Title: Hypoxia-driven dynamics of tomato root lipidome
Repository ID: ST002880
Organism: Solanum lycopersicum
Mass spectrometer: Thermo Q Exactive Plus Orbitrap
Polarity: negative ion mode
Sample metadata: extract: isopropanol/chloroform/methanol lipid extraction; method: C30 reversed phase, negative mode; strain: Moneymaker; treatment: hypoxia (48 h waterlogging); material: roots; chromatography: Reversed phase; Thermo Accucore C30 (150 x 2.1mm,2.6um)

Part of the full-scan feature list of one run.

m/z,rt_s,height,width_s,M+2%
743.6163,1317,1.1e5,11,-
838.6086,1317,8.9e4,13,-
509.4574,1319,3.0e5,11,-
127.0387,1321,8.3e4,11,-
112.9453,1322,1.4e5,24,-
112.9977,1322,8.3e4,14,-
854.6286,1324,8.0e4,11,-
884.6855,1329,2.5e5,9,-
843.6361,1329,1.4e5,12,16
146.9223,1334,3.2e5,42,-
855.6359,1334,3.1e5,10,19
817.6203,1334,6.5e4,10,-
812.6176,1337,5.5e5,9,18
130.9277,1337,2.5e5,21,-
698.6309,1337,1.7e5,10,-
127.0387,1337,8.3e4,15,-
751.6092,1337,5.9e4,7,-
116.9320,1339,6.7e4,5,-
200.8583,1340,3.4e5,18,-
615.4997,1340,2.1e5,10,-
112.9801,1340,2.0e5,27,-
134.9206,1340,1.4e5,14,-
199.8504,1340,1.1e5,18,-
353.2125,1340,1.1e5,334,-
158.9814,1340,1.1e5,31,-
334.8550,1340,9.1e4,18,-
416.2275,1340,6.8e4,14,-
256.9064,1340,6.4e4,18,-
269.2124,1340,6.0e4,33,-
258.9008,1342,5.7e5,19,-
114.9327,1342,4.7e5,36,-
117.9178,1342,4.4e5,41,-
551.1990,1342,1.6e5,23,-
156.8939,1342,1.2e5,18,-
259.9007,1342,1.2e5,19,-
115.9229,1342,8.3e4,20,-
189.8883,1342,6.9e4,17,-
116.9311,1342,6.6e4,23,-
118.9229,1343,5.1e5,19,-
121.0282,1343,3.1e5,547,-
222.8778,1343,3.1e5,19,-
643.1788,1343,2.8e5,25,23
437.2058,1343,2.1e5,16,-
112.9447,1343,1.4e5,37,-
157.9000,1343,1.1e5,16,-
158.9688,1343,9.9e4,57,-
330.8570,1343,9.5e4,14,-
115.9237,1343,9.3e4,52,-
303.8985,1343,9.1e4,16,-
161.8930,1343,8.3e4,23,-
201.8584,1343,8.1e4,14,-
333.8562,1343,7.8e4,18,-
158.9087,1343,7.1e4,26,-
116.9237,1343,6.7e4,28,-
119.9230,1343,6.7e4,16,-
116.9312,1343,6.6e4,42,-
332.8556,1343,6.4e4,18,-
158.8922,1343,6.1e4,23,-
710.6310,1345,1.5e5,10,-
192.8897,1345,6.3e4,18,-
778.6187,1345,6.2e4,10,-
336.8557,1347,1.1e5,19,-
112.9977,1347,9.0e4,33,-
583.1363,1347,6.6e4,17,-
895.6674,1348,5.9e4,10,-
888.6704,1350,3.2e5,10,15
130.9278,1350,2.4e5,21,-
843.6359,1356,4.7e5,10,17
976.7378,1356,3.8e5,10,23
146.9224,1357,3.6e5,24,-
694.6344,1358,6.3e4,10,-
740.6416,1361,5.8e5,10,13
854.6187,1361,3.5e5,10,25
698.6306,1361,2.1e5,9,-
961.5479,1361,8.0e4,10,-
808.6291,1363,2.7e5,9,17
112.9800,1364,2.0e5,16,-
495.4787,1364,1.2e5,11,-
118.9229,1366,5.5e5,29,-
551.1989,1366,1.4e5,14,-
303.8986,1366,1.2e5,10,-
811.6311,1366,1.2e5,10,-
228.9939,1366,8.3e4,111,-
146.9380,1366,7.4e4,26,-
583.1367,1366,6.8e4,13,-
114.9327,1368,4.7e5,36,-
160.9174,1368,2.7e5,26,-
916.7101,1368,2.6e5,18,-
162.8925,1368,1.9e5,53,-
765.6256,1368,1.7e5,8,21
117.9238,1368,1.7e5,29,-
102.9306,1368,1.2e5,27,-
112.9977,1368,8.9e4,13,-
822.6144,1368,7.9e4,8,-
119.9230,1368,7.3e4,13,-
115.9610,1368,5.9e4,11,-
437.2059,1369,2.2e5,16,-
371.2240,1369,1.1e5,206,-
810.5562,1369,1.1e5,8,-
811.5583,1369,1.0e5,8,-
700.6029,1369,9.1e4,10,37
159.0396,1369,7.3e4,18,-
116.9313,1369,6.6e4,15,-
134.9264,1369,6.5e4,53,-
898.6544,1371,2.7e5,8,18
130.9278,1371,2.6e5,24,-
664.6227,1371,1.7e5,10,-
134.9206,1371,1.6e5,42,-
727.6209,1371,7.5e4,10,-
158.9814,1372,1.0e5,28,-
531.4785,1372,8.9e4,8,-
509.4940,1372,6.4e4,15,-
146.9222,1376,3.5e5,18,-
113.0232,1376,1.8e5,23,-
869.6520,1376,1.6e5,10,-
881.6518,1377,4.5e5,10,24
728.6419,1377,3.5e5,10,-
842.6188,1377,3.1e5,8,-
228.9055,1377,1.9e5,15,-
201.1127,1377,1.0e5,1257,-
112.9977,1377,9.3e4,15,-
926.6862,1377,6.4e4,10,-
136.8904,1379,2.7e5,15,-
796.6287,1379,1.6e5,10,-
274.8960,1379,1.3e5,10,-
261.9142,1379,1.2e5,56,-
135.8936,1379,1.1e5,16,-
209.8494,1379,9.5e4,10,-
210.8483,1379,8.4e4,10,-
198.8638,1379,8.2e4,10,-
242.9056,1379,6.9e4,11,-
340.8597,1379,6.6e4,54,-
208.8484,1379,6.3e4,10,-
200.8509,1379,6.2e4,8,-
332.8552,1379,6.1e4,13,-
150.8885,1379,6.0e4,11,-
222.8778,1381,4.3e5,26,-
259.9007,1381,3.2e5,10,-
220.8771,1381,3.1e5,13,-
219.8782,1381,3.0e5,11,-
643.1787,1381,2.7e5,13,-
216.8792,1381,2.6e5,26,-
336.8558,1381,2.5e5,10,40
221.8784,1381,2.0e5,13,-
213.9103,1381,2.0e5,11,-
224.8799,1381,1.8e5,16,-
190.8876,1381,1.8e5,50,-
334.8548,1381,1.7e5,8,-
201.8584,1381,1.7e5,8,-
218.8775,1381,1.6e5,19,-
188.8871,1381,1.5e5,13,-
333.8561,1381,1.5e5,11,-
157.9000,1381,1.5e5,26,-
159.8929,1381,1.4e5,51,-
112.9895,1381,1.4e5,78,-
330.8570,1381,1.3e5,11,-
335.8562,1381,1.3e5,10,-
256.9063,1381,1.3e5,11,-
184.8890,1381,1.3e5,13,-
187.8881,1381,1.1e5,18,-
260.8993,1381,8.9e4,8,-
210.9160,1381,8.9e4,29,-
192.8897,1381,8.7e4,13,-
127.0388,1381,8.2e4,21,-
186.8873,1381,7.9e4,11,-
189.8883,1381,7.8e4,16,-
115.9150,1381,7.8e4,11,-
196.8783,1381,7.5e4,11,-
206.8502,1381,7.4e4,13,-
199.8505,1382,1.8e5,11,-
342.8550,1382,1.6e5,54,-
884.6379,1382,1.1e5,14,26
146.9265,1382,1.0e5,29,-
248.9603,1382,8.5e4,24,-
180.9725,1382,7.1e4,40,-
290.8659,1382,6.7e4,19,-
183.8971,1382,6.7e4,16,-
214.9088,1382,6.4e4,13,-
115.8791,1382,6.3e4,29,-
257.9085,1382,5.9e4,34,-
145.0495,1384,3.8e5,11,-
854.6187,1384,3.1e5,8,21
112.9809,1384,1.7e5,23,-
112.9976,1384,9.3e4,9,-
115.9153,1384,7.4e4,22,-
158.8922,1384,6.2e4,16,-
800.6181,1385,5.8e5,11,16
740.6416,1385,3.7e5,9,14
808.6291,1385,3.1e5,9,15
112.9452,1385,1.5e5,32,-
112.9802,1388,2.1e5,53,-
127.0387,1388,7.4e4,6,-
101.6335,1390,8.9e4,8,-
231.9314,1391,3.4e5,358,-
112.9883,1393,2.0e5,491,-
990.7531,1393,9.5e4,10,-
981.7169,1394,7.5e4,11,-
146.9224,1395,3.5e5,19,-
989.7308,1395,6.3e4,7,-
384.2629,1398,1.4e5,100,-
